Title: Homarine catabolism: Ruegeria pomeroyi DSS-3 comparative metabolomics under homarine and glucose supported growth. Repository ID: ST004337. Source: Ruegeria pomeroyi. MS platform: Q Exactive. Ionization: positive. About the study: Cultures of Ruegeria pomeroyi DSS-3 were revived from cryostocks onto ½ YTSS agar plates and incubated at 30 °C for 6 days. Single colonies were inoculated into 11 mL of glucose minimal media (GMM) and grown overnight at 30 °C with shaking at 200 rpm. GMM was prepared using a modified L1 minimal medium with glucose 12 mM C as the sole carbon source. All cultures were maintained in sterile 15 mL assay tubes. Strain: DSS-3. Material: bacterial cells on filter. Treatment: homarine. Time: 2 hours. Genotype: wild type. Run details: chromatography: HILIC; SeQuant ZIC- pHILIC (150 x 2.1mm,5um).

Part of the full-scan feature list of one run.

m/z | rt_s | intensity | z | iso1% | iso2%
278.9951 | 729 | 5.7e4 | 1 | 22 | 23
278.9033 | 729 | 4.5e4 | - | - | -
356.8807 | 729 | 2.2e4 | - | - | -
198.0851 | 731 | 8.5e4 | - | - | -
335.0640 | 731 | 6.1e4 | - | - | -
96.0813 | 731 | 1.8e4 | - | - | -
168.0438 | 731 | 1.7e4 | - | - | -
329.2799 | 731 | 1.7e4 | - | - | -
159.0766 | 732 | 1.4e5 | - | - | -
198.0375 | 733 | 4.7e4 | - | - | -
298.1011 | 734 | 1.3e5 | 1 | 9 | -
339.1152 | 734 | 2.2e4 | - | - | -
320.0831 | 735 | 3.2e4 | - | - | -
167.1544 | 735 | 2.0e4 | - | - | -
276.1670 | 736 | 3.7e4 | - | - | -
93.0453 | 737 | 2.2e4 | - | - | -
61.0423 | 737 | 1.7e4 | - | - | -
264.0071 | 739 | 1.7e4 | - | - | -
202.0327 | 740 | 2.1e4 | - | - | -
352.0708 | 740 | 1.9e4 | - | - | -
228.9975 | 740 | 1.8e4 | - | - | -
60.0582 | 741 | 1.7e5 | - | - | -
227.0816 | 741 | 1.4e5 | 1 | 13 | 12
226.0476 | 741 | 1.2e5 | 1 | 13 | 18
248.0296 | 741 | 5.1e4 | - | - | -
330.0887 | 741 | 4.7e4 | - | - | -
243.0593 | 741 | 4.5e4 | - | - | -
311.0568 | 741 | 2.7e4 | - | - | -
162.9980 | 741 | 2.3e4 | - | - | -
186.0551 | 741 | 2.0e4 | - | - | -
182.9970 | 741 | 2.0e4 | - | - | -
382.0022 | 741 | 1.9e4 | - | - | -
116.0710 | 742 | 1.1e5 | - | - | -
189.0050 | 742 | 8.3e4 | - | - | -
265.0412 | 742 | 2.4e4 | - | - | -
224.0147 | 742 | 2.2e4 | - | - | -
246.1563 | 742 | 2.0e4 | - | - | -
283.0392 | 742 | 1.8e4 | - | - | -
374.0527 | 742 | 1.6e4 | - | - | -
246.9955 | 743 | 1.9e4 | - | - | -
